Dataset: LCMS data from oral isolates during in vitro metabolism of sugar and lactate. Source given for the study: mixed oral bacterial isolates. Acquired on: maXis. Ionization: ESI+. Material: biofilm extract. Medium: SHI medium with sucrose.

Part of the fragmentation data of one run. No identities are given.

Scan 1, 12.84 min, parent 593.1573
  [149.0428, 86]
  [151.0421, 119]
  [167.0550, 114]
  [225.0394, 84]
  [239.0902, 126]
  [240.0873, 126]
  [266.9959, 95]
  [268.9748, 111]
  [281.0529, 117]
  [281.3001, 92]
  [285.0128, 139]
  [287.0010, 113]
  [299.0579, 360]
  [300.0681, 119]
  [310.3104, 117]
  [311.3009, 91]
  [326.9518, 122]
  [355.0663, 999]
  [356.0691, 289]
  [357.0663, 252]
  [358.0689, 88]
  [371.0965, 199]
  [402.9949, 100]
  [415.0310, 172]
  [418.9974, 95]
  [489.0484, 87]
  [590.4694, 92]
  [590.5596, 120]

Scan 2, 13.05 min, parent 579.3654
  [111.1176, 119]
  [113.0178, 110]
  [136.0553, 108]
  [150.0382, 127]
  [155.0688, 112]
  [184.0732, 104]
  [238.9994, 114]
  [242.0144, 133]
  [246.9439, 116]
  [264.3139, 108]
  [267.0031, 116]
  [279.2265, 150]
  [307.0976, 99]
  [338.3316, 131]
  [355.0778, 146]
  [356.0688, 148]
  [393.7661, 163]
  [412.2818, 106]
  [512.2619, 114]
  [547.6261, 199]
  [561.2891, 123]
  [561.5104, 104]
  [574.2626, 146]
  [576.4035, 108]
  [576.4956, 468]
  [577.3345, 112]
  [577.4947, 463]
  [579.3615, 999]

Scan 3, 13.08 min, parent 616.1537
  [150.0406, 172]
  [150.0771, 183]
  [151.0406, 167]
  [167.0497, 167]
  [221.0838, 269]
  [222.0895, 152]
  [223.0816, 235]
  [239.0943, 284]
  [240.0952, 286]
  [242.0902, 185]
  [267.9901, 150]
  [286.9998, 260]
  [299.0616, 249]
  [300.0578, 235]
  [301.0574, 200]
  [302.0562, 172]
  [355.0645, 139]
  [356.0696, 398]
  [357.0660, 581]
  [358.0718, 139]
  [359.0606, 480]
  [403.3380, 150]
  [403.9951, 196]
  [418.0298, 141]
  [418.9858, 191]
  [613.1818, 999]
  [613.5609, 147]
  [614.1799, 656]

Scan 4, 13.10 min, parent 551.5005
  [95.0850, 124]
  [121.1013, 195]
  [138.0894, 113]
  [194.0600, 118]
  [210.0490, 106]
  [211.0424, 195]
  [212.0610, 129]
  [252.2698, 327]
  [253.2751, 115]
  [264.2690, 999]
  [265.2675, 186]
  [266.2728, 120]
  [282.2775, 134]
  [294.2720, 122]
  [299.0620, 115]
  [333.1884, 113]
  [380.1584, 122]
  [421.3115, 110]
  [451.9238, 118]
  [506.4906, 302]
  [511.2816, 145]
  [518.4906, 270]
  [519.5032, 118]
  [536.5014, 996]
  [537.4398, 129]
  [537.5042, 285]
  [539.8989, 140]
  [551.5077, 396]

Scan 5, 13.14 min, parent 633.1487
  [71.8904, 223]
  [136.1225, 219]
  [150.0770, 216]
  [194.1512, 216]
  [207.0375, 275]
  [223.0605, 419]
  [264.2697, 213]
  [284.9845, 301]
  [286.0105, 242]
  [299.0603, 239]
  [301.0659, 229]
  [355.0676, 219]
  [357.0669, 239]
  [358.0550, 223]
  [372.0986, 236]
  [372.1145, 242]
  [373.0992, 547]
  [374.1127, 216]
  [447.1165, 236]
  [493.4239, 226]
  [593.2439, 265]
  [613.2646, 262]
  [616.5925, 282]
  [631.1019, 256]
  [631.3884, 272]
  [631.4908, 531]
  [631.5765, 272]
  [633.1432, 999]

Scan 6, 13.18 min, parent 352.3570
  [91.0522, 68]
  [103.0551, 65]
  [114.0939, 65]
  [124.9997, 68]
  [131.0850, 67]
  [142.1222, 94]
  [142.1525, 65]
  [152.1493, 72]
  [156.1382, 67]
  [181.1853, 74]
  [184.0717, 225]
  [201.1433, 81]
  [211.8806, 64]
  [264.2561, 65]
  [265.2540, 78]
  [285.0171, 69]
  [295.2924, 75]
  [296.2839, 115]
  [311.3622, 71]
  [313.2950, 129]
  [327.0123, 82]
  [331.2570, 67]
  [331.3109, 121]
  [336.2906, 67]
  [338.1596, 72]
  [350.1108, 84]
  [350.3155, 71]
  [352.3579, 999]

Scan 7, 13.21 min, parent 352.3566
  [97.0646, 44]
  [103.9612, 35]
  [105.0749, 40]
  [123.1112, 31]
  [125.0049, 38]
  [131.0748, 31]
  [156.1380, 46]
  [165.1822, 34]
  [170.1618, 49]
  [184.0719, 100]
  [184.1714, 37]
  [198.2528, 32]
  [212.1991, 39]
  [226.2275, 35]
  [247.2751, 31]
  [250.2474, 36]
  [264.2672, 29]
  [282.2777, 30]
  [285.0093, 31]
  [296.3018, 31]
  [298.7080, 39]
  [309.0759, 30]
  [312.3245, 32]
  [313.2876, 48]
  [331.3006, 58]
  [332.3037, 29]
  [335.1688, 33]
  [352.3553, 999]

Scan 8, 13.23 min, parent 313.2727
  [59.0083, 63]
  [97.0665, 82]
  [97.1018, 101]
  [109.1025, 67]
  [121.1012, 104]
  [131.9684, 82]
  [133.9327, 59]
  [149.1312, 59]
  [155.1356, 59]
  [160.1346, 88]
  [171.9854, 63]
  [180.9499, 93]
  [185.1535, 67]
  [190.8801, 84]
  [237.1161, 70]
  [251.8537, 64]
  [254.1397, 85]
  [257.2470, 93]
  [271.1771, 78]
  [274.0832, 81]
  [275.2479, 64]
  [280.8931, 69]
  [283.1297, 84]
  [297.2530, 61]
  [310.0027, 69]
  [311.1791, 90]
  [311.2499, 78]
  [313.2741, 999]

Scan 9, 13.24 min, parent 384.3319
  [94.0720, 125]
  [105.0688, 116]
  [109.1040, 150]
  [112.0835, 141]
  [118.0775, 146]
  [129.1226, 123]
  [132.0479, 130]
  [151.1138, 132]
  [153.0993, 136]
  [155.0960, 164]
  [165.8445, 116]
  [170.9962, 113]
  [171.0482, 125]
  [200.0509, 134]
  [213.0280, 127]
  [213.1818, 224]
  [217.1562, 153]
  [267.2648, 314]
  [293.9140, 134]
  [296.2907, 150]
  [298.3645, 120]
  [306.1785, 136]
  [339.3487, 123]
  [342.2940, 328]
  [366.2837, 116]
  [367.3345, 127]
  [382.3958, 116]
  [384.3287, 999]

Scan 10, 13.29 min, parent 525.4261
  [183.2093, 153]
  [223.0665, 139]
  [225.0491, 170]
  [227.0424, 134]
  [227.1314, 122]
  [250.2529, 999]
  [251.2544, 229]
  [252.2664, 125]
  [264.2678, 417]
  [269.2752, 134]
  [271.1257, 161]
  [298.3488, 137]
  [300.0598, 192]
  [301.0581, 125]
  [337.3049, 142]
  [381.3286, 429]
  [483.6795, 120]
  [488.4896, 197]
  [506.4867, 548]
  [507.2397, 129]
  [507.4105, 370]
  [507.4883, 193]
  [522.5961, 427]
  [523.3383, 219]
  [523.4631, 159]
  [523.6042, 210]
  [523.6808, 166]
  [525.4271, 405]

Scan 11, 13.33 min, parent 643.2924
  [122.0164, 44]
  [137.0066, 145]
  [141.0887, 45]
  [153.0064, 74]
  [169.0213, 43]
  [171.0146, 69]
  [178.9980, 46]
  [197.0624, 44]
  [223.0534, 49]
  [264.2721, 46]
  [280.2646, 40]
  [283.2624, 63]
  [312.2857, 57]
  [335.0090, 42]
  [338.3464, 42]
  [373.2848, 45]
  [391.3034, 46]
  [405.3208, 42]
  [408.3159, 45]
  [413.2877, 49]
  [449.3611, 45]
  [478.3348, 59]
  [479.2874, 41]
  [539.2712, 42]
  [556.1584, 40]
  [623.3120, 46]
  [640.6257, 50]
  [643.2899, 999]

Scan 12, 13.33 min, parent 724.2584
  [173.1633, 45]
  [184.0739, 507]
  [185.0753, 173]
  [225.0452, 48]
  [359.0321, 76]
  [399.0772, 52]
  [415.1107, 63]
  [433.1142, 71]
  [495.0773, 48]
  [579.5370, 100]
  [579.5837, 46]
  [627.1693, 56]
  [667.1972, 249]
  [668.2090, 132]
  [669.1943, 112]
  [670.2215, 50]
  [683.2311, 999]
  [684.2380, 545]
  [685.2307, 571]
  [685.3254, 65]
  [686.2358, 168]
  [687.2210, 86]
  [701.2381, 47]
  [720.5898, 83]
  [721.3260, 53]
  [721.5905, 143]
  [722.5870, 49]
  [724.2629, 182]

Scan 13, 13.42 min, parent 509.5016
  [187.0082, 110]
  [226.2160, 239]
  [234.9720, 110]
  [253.2625, 132]
  [254.2495, 999]
  [255.2496, 157]
  [256.2631, 132]
  [265.2025, 114]
  [271.2739, 324]
  [274.7961, 127]
  [281.2946, 205]
  [282.2104, 104]
  [282.2783, 780]
  [299.3056, 165]
  [300.2956, 138]
  [309.3239, 145]
  [310.3091, 140]
  [356.1509, 98]
  [379.1084, 92]
  [381.3358, 101]
  [445.2585, 94]
  [461.9942, 115]
  [469.3775, 138]
  [471.7902, 147]
  [487.8105, 100]
  [489.8089, 94]
  [507.2974, 102]
  [509.5000, 821]

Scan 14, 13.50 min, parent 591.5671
  [109.0942, 215]
  [155.9214, 221]
  [171.0845, 215]
  [184.0704, 245]
  [184.1162, 231]
  [225.0404, 322]
  [225.0867, 315]
  [253.2210, 235]
  [266.9997, 231]
  [283.2734, 231]
  [297.0769, 325]
  [299.0638, 436]
  [309.3285, 500]
  [310.3135, 999]
  [310.3737, 245]
  [313.2617, 352]
  [339.2831, 295]
  [352.3572, 275]
  [355.0707, 902]
  [355.1120, 362]
  [356.0710, 292]
  [357.3337, 261]
  [546.3425, 218]
  [573.3575, 292]
  [573.3956, 218]
  [574.8769, 221]
  [575.4977, 271]
  [577.5491, 218]

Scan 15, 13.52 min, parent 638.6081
  [153.0023, 154]
  [154.0036, 150]
  [155.0242, 118]
  [178.0840, 130]
  [193.0962, 118]
  [197.0147, 118]
  [237.2324, 130]
  [245.0326, 124]
  [252.1281, 148]
  [264.2726, 226]
  [265.1633, 117]
  [265.2540, 141]
  [283.2610, 894]
  [284.2660, 383]
  [303.9702, 115]
  [311.2938, 782]
  [312.2930, 118]
  [323.2129, 122]
  [355.1239, 130]
  [356.3462, 117]
  [407.2862, 122]
  [597.2598, 128]
  [601.4768, 192]
  [617.5003, 118]
  [622.0387, 128]
  [636.4343, 117]
  [636.5392, 141]
  [638.6087, 999]

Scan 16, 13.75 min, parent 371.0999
  [123.1178, 94]
  [149.0461, 94]
  [156.9956, 114]
  [175.1390, 100]
  [187.0165, 117]
  [247.2313, 117]
  [265.0069, 240]
  [266.9978, 163]
  [268.9754, 252]
  [269.9572, 98]
  [273.7560, 95]
  [281.0481, 163]
  [283.0271, 155]
  [284.0390, 97]
  [285.0087, 386]
  [286.0324, 218]
  [299.0577, 118]
  [315.3137, 112]
  [341.0279, 94]
  [353.2946, 97]
  [354.8319, 95]
  [355.0718, 999]
  [356.0712, 151]
  [357.0708, 161]
  [358.0555, 137]
  [368.4213, 195]
  [369.2916, 146]
  [369.4214, 229]

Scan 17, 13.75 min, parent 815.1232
  [152.0267, 73]
  [184.0727, 999]
  [185.0743, 89]
  [186.0879, 91]
  [223.0552, 150]
  [224.0693, 69]
  [225.0417, 157]
  [226.0391, 103]
  [267.1719, 79]
  [287.0096, 83]
  [291.2075, 70]
  [294.1014, 69]
  [296.1094, 72]
  [341.0120, 69]
  [351.1829, 72]
  [355.0722, 198]
  [356.0785, 125]
  [357.0752, 82]
  [373.1139, 86]
  [495.2943, 83]
  [575.4932, 98]
  [653.0507, 70]
  [668.0916, 76]
  [760.9681, 69]
  [811.6448, 207]
  [812.6706, 157]
  [813.1234, 117]
  [815.1268, 129]

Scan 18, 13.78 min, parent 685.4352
  [115.9593, 112]
  [145.1000, 116]
  [149.0453, 116]
  [169.0522, 131]
  [184.0693, 131]
  [189.1128, 127]
  [221.1081, 122]
  [227.0384, 118]
  [242.0916, 135]
  [299.0859, 186]
  [312.0044, 139]
  [326.9884, 133]
  [341.1050, 135]
  [371.1151, 226]
  [390.2944, 120]
  [429.0866, 141]
  [450.3360, 160]
  [475.3954, 135]
  [489.4981, 120]
  [644.5290, 118]
  [647.3937, 135]
  [665.4583, 116]
  [682.4363, 118]
  [682.6440, 152]
  [683.3869, 120]
  [683.5324, 152]
  [683.6013, 116]
  [685.4313, 999]

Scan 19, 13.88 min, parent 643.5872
  [96.0956, 202]
  [121.0121, 226]
  [123.1200, 193]
  [137.0059, 246]
  [149.1288, 237]
  [153.0032, 308]
  [159.0748, 199]
  [166.8033, 202]
  [171.0082, 416]
  [173.0507, 188]
  [181.0061, 190]
  [207.0874, 188]
  [227.1882, 199]
  [228.9980, 234]
  [231.0021, 413]
  [235.0484, 196]
  [247.0157, 252]
  [283.0996, 193]
  [312.2831, 208]
  [329.1151, 188]
  [358.1084, 196]
  [391.3106, 284]
  [410.2901, 190]
  [602.4817, 240]
  [603.4886, 366]
  [640.5963, 234]
  [641.4884, 208]
  [643.5843, 999]

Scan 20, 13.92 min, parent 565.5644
  [109.0969, 233]
  [149.1263, 155]
  [163.1471, 138]
  [195.1330, 153]
  [205.1039, 153]
  [240.9950, 153]
  [245.2224, 144]
  [251.1107, 422]
  [252.2632, 180]
  [253.2752, 170]
  [264.2704, 583]
  [265.2582, 168]
  [282.2769, 694]
  [296.2359, 140]
  [300.3026, 242]
  [309.3287, 191]
  [309.3601, 142]
  [310.3101, 999]
  [311.3116, 303]
  [323.0771, 142]
  [447.3239, 244]
  [483.8366, 138]
  [532.5168, 163]
  [550.5170, 208]
  [551.5403, 138]
  [563.3661, 244]
  [563.5045, 151]
  [565.5677, 882]

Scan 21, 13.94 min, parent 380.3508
  [99.0408, 70]
  [111.1175, 73]
  [130.1274, 71]
  [137.0355, 75]
  [137.0960, 69]
  [140.9870, 80]
  [158.1484, 69]
  [161.9812, 64]
  [176.9504, 83]
  [199.0231, 70]
  [205.0299, 73]
  [207.0301, 67]
  [229.0015, 64]
  [233.0078, 71]
  [264.2717, 62]
  [301.1073, 62]
  [302.9175, 70]
  [319.3434, 67]
  [340.3576, 999]
  [341.3579, 333]
  [342.3599, 63]
  [346.2161, 84]
  [357.9954, 63]
  [359.3922, 77]
  [364.3611, 64]
  [377.3263, 68]
  [378.3326, 89]
  [380.3558, 108]

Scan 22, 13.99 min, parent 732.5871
  [149.1346, 145]
  [175.1280, 112]
  [184.0722, 749]
  [186.9811, 129]
  [244.0907, 160]
  [263.0355, 116]
  [308.2895, 205]
  [308.3423, 145]
  [309.2716, 123]
  [310.2827, 132]
  [430.2985, 116]
  [469.3555, 127]
  [469.4545, 123]
  [483.1941, 134]
  [503.3430, 119]
  [520.4828, 119]
  [554.4620, 114]
  [589.5585, 250]
  [591.5683, 999]
  [592.5729, 520]
  [593.4266, 136]
  [593.5684, 130]
  [594.5684, 142]
  [618.5089, 116]
  [625.9965, 116]
  [644.2363, 119]
  [730.5684, 149]
  [732.5885, 606]

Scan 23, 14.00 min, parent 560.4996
  [109.0984, 36]
  [114.1003, 29]
  [139.0723, 35]
  [163.0177, 39]
  [164.0320, 34]
  [180.0313, 41]
  [184.1676, 33]
  [193.0202, 49]
  [223.0658, 33]
  [225.0183, 32]
  [234.1533, 41]
  [247.0877, 33]
  [252.2672, 30]
  [257.1083, 33]
  [278.3038, 33]
  [300.0942, 38]
  [355.3115, 29]
  [361.4341, 38]
  [370.4119, 38]
  [390.6560, 33]
  [428.7867, 36]
  [456.8391, 43]
  [460.4748, 35]
  [489.6611, 29]
  [524.2040, 31]
  [540.7445, 30]
  [556.2425, 33]
  [560.4997, 999]

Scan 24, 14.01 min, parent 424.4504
  [93.0702, 34]
  [117.9567, 45]
  [135.9904, 39]
  [142.0110, 40]
  [145.1384, 43]
  [153.1662, 38]
  [165.0162, 40]
  [165.1592, 41]
  [186.0853, 35]
  [205.0500, 39]
  [210.9962, 40]
  [218.0330, 36]
  [237.0489, 54]
  [254.1588, 47]
  [256.2627, 251]
  [257.2634, 41]
  [258.2462, 47]
  [275.0601, 35]
  [297.0750, 34]
  [299.2408, 36]
  [303.7244, 35]
  [375.2867, 34]
  [379.7864, 39]
  [389.0468, 41]
  [395.7408, 34]
  [417.0625, 37]
  [422.3641, 34]
  [424.4511, 999]

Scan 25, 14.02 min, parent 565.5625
  [61.9547, 134]
  [110.1182, 154]
  [117.9575, 147]
  [123.0803, 156]
  [140.9823, 128]
  [183.1305, 130]
  [194.0074, 145]
  [230.0708, 212]
  [251.1055, 130]
  [264.2649, 999]
  [281.2880, 160]
  [282.2784, 598]
  [283.2740, 451]
  [284.2828, 182]
  [284.3118, 134]
  [309.3242, 407]
  [310.3046, 637]
  [311.3162, 236]
  [328.1890, 158]
  [354.2000, 156]
  [383.3329, 154]
  [401.9897, 130]
  [493.1997, 152]
  [527.0662, 134]
  [546.5726, 165]
  [562.5040, 184]
  [563.5199, 251]
  [563.5567, 191]

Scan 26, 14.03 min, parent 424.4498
  [101.0630, 68]
  [118.9778, 73]
  [124.1146, 72]
  [125.9919, 85]
  [148.0046, 66]
  [159.0197, 69]
  [171.9725, 74]
  [217.1445, 67]
  [236.2935, 105]
  [256.2617, 334]
  [257.2558, 155]
  [258.2666, 78]
  [259.0723, 78]
  [264.2654, 67]
  [312.7915, 72]
  [341.7479, 75]
  [353.2311, 102]
  [353.6759, 73]
  [364.2968, 87]
  [367.1708, 80]
  [369.7847, 90]
  [370.7946, 72]
  [384.3753, 102]
  [388.8004, 87]
  [400.2538, 67]
  [407.2358, 71]
  [421.4297, 73]
  [424.4515, 999]

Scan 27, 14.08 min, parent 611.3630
  [142.0961, 69]
  [213.1005, 62]
  [299.0579, 68]
  [311.2989, 93]
  [324.1893, 53]
  [327.2929, 56]
  [355.0748, 54]
  [367.1546, 76]
  [368.1502, 54]
  [387.1136, 407]
  [387.1941, 54]
  [388.1133, 89]
  [389.1174, 96]
  [443.1754, 861]
  [444.1797, 348]
  [445.1801, 85]
  [476.2843, 58]
  [499.2375, 977]
  [500.2477, 296]
  [501.2529, 97]
  [528.1525, 53]
  [555.3011, 608]
  [555.3664, 58]
  [556.3018, 263]
  [557.3538, 54]
  [590.5898, 72]
  [609.5400, 55]
  [611.3631, 999]

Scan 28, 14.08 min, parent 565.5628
  [52.0036, 110]
  [153.0234, 99]
  [163.1395, 88]
  [219.2056, 87]
  [229.2182, 93]
  [240.9917, 86]
  [252.1187, 81]
  [253.1519, 83]
  [264.2653, 202]
  [281.2963, 239]
  [282.2779, 632]
  [283.2878, 270]
  [296.2119, 84]
  [300.3028, 170]
  [301.3246, 93]
  [309.2890, 83]
  [309.3351, 161]
  [310.3063, 999]
  [311.3052, 115]
  [327.3246, 148]
  [435.3024, 90]
  [527.4309, 94]
  [545.4276, 81]
  [546.5264, 120]
  [550.4764, 86]
  [563.3482, 117]
  [563.5516, 116]
  [565.5652, 625]

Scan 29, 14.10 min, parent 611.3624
  [149.0414, 83]
  [155.0192, 87]
  [223.0652, 103]
  [239.1283, 88]
  [241.1275, 111]
  [250.2473, 125]
  [253.9812, 84]
  [264.2669, 129]
  [349.1331, 91]
  [355.0745, 83]
  [367.1396, 196]
  [368.1451, 127]
  [387.1143, 520]
  [388.1260, 83]
  [443.1780, 897]
  [443.2531, 83]
  [444.1795, 160]
  [499.2375, 859]
  [499.3224, 113]
  [500.2465, 496]
  [501.2518, 105]
  [555.2984, 730]
  [555.3625, 87]
  [556.3097, 286]
  [590.5845, 172]
  [609.3429, 113]
  [609.5717, 143]
  [611.3621, 999]

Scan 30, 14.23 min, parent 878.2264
  [149.0453, 172]
  [168.0787, 210]
  [223.0640, 328]
  [224.0619, 119]
  [225.0419, 167]
  [266.9970, 315]
  [281.0479, 185]
  [285.0026, 403]
  [286.0083, 149]
  [287.0013, 169]
  [299.0629, 505]
  [300.0591, 124]
  [341.0154, 226]
  [355.0698, 999]
  [356.0717, 535]
  [357.0701, 240]
  [359.0278, 491]
  [360.0306, 245]
  [362.0183, 134]
  [371.1013, 920]
  [372.1007, 667]
  [373.0954, 380]
  [374.0962, 206]
  [429.0887, 442]
  [430.0882, 192]
  [445.1148, 637]
  [446.1185, 289]
  [447.1129, 282]

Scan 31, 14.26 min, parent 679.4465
  [149.0450, 155]
  [152.9989, 145]
  [177.1172, 140]
  [197.0511, 185]
  [221.0812, 152]
  [223.0634, 145]
  [239.0939, 214]
  [266.9979, 178]
  [281.0432, 150]
  [299.0608, 181]
  [303.0077, 140]
  [307.1220, 138]
  [341.0182, 145]
  [347.8940, 155]
  [352.0143, 150]
  [355.0681, 195]
  [359.0297, 259]
  [364.2893, 138]
  [377.2185, 162]
  [429.0885, 999]
  [485.3221, 145]
  [493.2447, 357]
  [495.2778, 190]
  [497.3760, 169]
  [549.3127, 169]
  [651.1465, 145]
  [675.6730, 152]
  [679.4545, 307]

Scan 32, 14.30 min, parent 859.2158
  [149.0463, 645]
  [161.0896, 208]
  [167.0538, 614]
  [190.0728, 282]
  [222.0879, 269]
  [225.0411, 338]
  [239.0946, 523]
  [240.0988, 288]
  [260.0302, 324]
  [264.2646, 224]
  [268.9696, 412]
  [281.0536, 404]
  [282.0553, 280]
  [299.0611, 645]
  [300.0632, 479]
  [301.0633, 434]
  [343.0060, 219]
  [344.9759, 343]
  [355.0655, 731]
  [356.0716, 437]
  [357.0674, 600]
  [359.0275, 470]
  [360.0291, 318]
  [415.0314, 249]
  [433.0416, 210]
  [503.1150, 313]
  [857.1591, 246]
  [859.2119, 999]

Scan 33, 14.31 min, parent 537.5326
  [117.9600, 102]
  [135.1434, 103]
  [149.0433, 160]
  [175.0104, 329]
  [207.0734, 139]
  [221.0789, 103]
  [225.0425, 287]
  [263.7683, 106]
  [264.2696, 525]
  [265.2696, 145]
  [266.2860, 110]
  [281.0450, 110]
  [281.2921, 251]
  [282.2787, 999]
  [283.2830, 295]
  [288.2574, 111]
  [299.0586, 230]
  [300.0544, 200]
  [300.3059, 110]
  [319.7989, 93]
  [344.9751, 164]
  [489.9942, 93]
  [494.3797, 108]
  [520.5092, 616]
  [521.1461, 124]
  [521.5157, 182]
  [535.2490, 98]
  [537.5288, 490]

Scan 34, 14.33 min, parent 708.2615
  [130.0845, 81]
  [135.1341, 84]
  [173.2026, 83]
  [184.0709, 200]
  [215.0465, 97]
  [264.2718, 163]
  [317.0341, 89]
  [333.0677, 111]
  [333.2503, 87]
  [380.3214, 81]
  [383.0813, 152]
  [399.0738, 105]
  [415.1258, 83]
  [417.1732, 125]
  [421.1178, 87]
  [433.1113, 135]
  [449.3204, 80]
  [612.1583, 82]
  [651.2023, 299]
  [653.1898, 129]
  [667.2347, 999]
  [668.2438, 353]
  [669.2319, 689]
  [670.2213, 195]
  [671.2269, 118]
  [685.5668, 87]
  [704.5708, 103]
  [708.2625, 580]

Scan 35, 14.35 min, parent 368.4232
  [111.0422, 99]
  [115.9659, 99]
  [147.0799, 84]
  [149.0403, 86]
  [149.1387, 104]
  [151.0224, 86]
  [161.1375, 96]
  [167.0535, 158]
  [185.0104, 94]
  [190.9957, 96]
  [246.9410, 92]
  [250.9682, 86]
  [255.2122, 96]
  [265.0109, 212]
  [266.9933, 187]
  [268.0003, 104]
  [268.9779, 545]
  [278.9709, 124]
  [283.0329, 91]
  [285.0058, 494]
  [286.0038, 178]
  [299.0551, 101]
  [333.2648, 98]
  [347.1419, 89]
  [355.0715, 999]
  [355.1328, 182]
  [356.0756, 163]
  [368.4223, 616]

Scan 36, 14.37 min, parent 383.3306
  [91.0504, 56]
  [105.0694, 57]
  [115.9616, 51]
  [121.0992, 55]
  [123.1179, 66]
  [146.1340, 65]
  [147.1170, 55]
  [157.0961, 138]
  [159.1145, 53]
  [177.1604, 54]
  [182.9773, 60]
  [196.1203, 56]
  [201.1661, 52]
  [211.1581, 67]
  [214.9271, 52]
  [247.2347, 55]
  [253.1902, 52]
  [266.9936, 57]
  [269.9510, 64]
  [275.2363, 53]
  [283.0497, 61]
  [310.1956, 57]
  [357.9959, 50]
  [365.3070, 55]
  [366.3412, 53]
  [368.3109, 96]
  [381.3229, 63]
  [383.3285, 999]

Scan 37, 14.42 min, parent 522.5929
  [149.1313, 115]
  [167.0639, 111]
  [207.0325, 265]
  [209.9148, 118]
  [223.0624, 512]
  [225.0445, 452]
  [227.0377, 246]
  [245.2351, 111]
  [250.0211, 106]
  [277.1212, 111]
  [281.0522, 190]
  [287.0939, 108]
  [298.3494, 178]
  [299.0587, 747]
  [299.3131, 106]
  [300.0628, 245]
  [301.0616, 243]
  [341.1677, 115]
  [345.9738, 111]
  [379.0353, 120]
  [381.3259, 506]
  [382.3257, 106]
  [456.4272, 113]
  [504.1006, 113]
  [507.4328, 140]
  [509.4155, 130]
  [519.3818, 111]
  [522.5932, 999]

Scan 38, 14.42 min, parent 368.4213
  [108.9905, 47]
  [113.1003, 54]
  [133.0165, 80]
  [149.0446, 148]
  [157.1078, 72]
  [161.8448, 62]
  [169.0342, 54]
  [188.0238, 51]
  [198.1885, 48]
  [250.9731, 51]
  [256.9490, 69]
  [259.1140, 55]
  [265.0177, 84]
  [265.0643, 56]
  [266.0209, 48]
  [266.9980, 185]
  [268.9717, 169]
  [283.0295, 52]
  [285.0078, 481]
  [285.0497, 50]
  [299.0592, 165]
  [299.0999, 77]
  [308.2274, 59]
  [312.3146, 73]
  [339.0231, 48]
  [355.0699, 999]
  [356.0689, 120]
  [368.4232, 397]

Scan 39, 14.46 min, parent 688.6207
  [120.9636, 153]
  [121.0117, 146]
  [121.1014, 153]
  [135.0556, 136]
  [149.0659, 160]
  [167.0578, 136]
  [171.0328, 129]
  [228.0372, 146]
  [239.0918, 129]
  [241.1569, 139]
  [255.0027, 141]
  [256.9809, 129]
  [257.0542, 136]
  [284.2583, 143]
  [299.0485, 139]
  [310.2971, 146]
  [345.0450, 141]
  [439.3269, 153]
  [451.3369, 132]
  [505.3560, 167]
  [541.3162, 134]
  [549.3304, 139]
  [549.4786, 261]
  [599.4131, 141]
  [686.1874, 317]
  [686.4471, 291]
  [686.5407, 132]
  [688.6230, 999]

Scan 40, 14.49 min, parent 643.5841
  [95.1005, 156]
  [98.9813, 162]
  [99.0429, 170]
  [118.9973, 327]
  [121.0130, 723]
  [137.0067, 254]
  [148.0821, 209]
  [155.0034, 165]
  [171.0142, 899]
  [201.0222, 181]
  [252.2632, 159]
  [264.2679, 246]
  [270.2188, 159]
  [281.1843, 201]
  [283.2731, 251]
  [284.2595, 184]
  [311.3027, 190]
  [312.2364, 159]
  [312.3031, 170]
  [336.1742, 173]
  [391.3008, 246]
  [464.3392, 159]
  [513.2974, 173]
  [587.6592, 184]
  [622.5352, 184]
  [624.5206, 187]
  [640.6130, 282]
  [643.5823, 999]
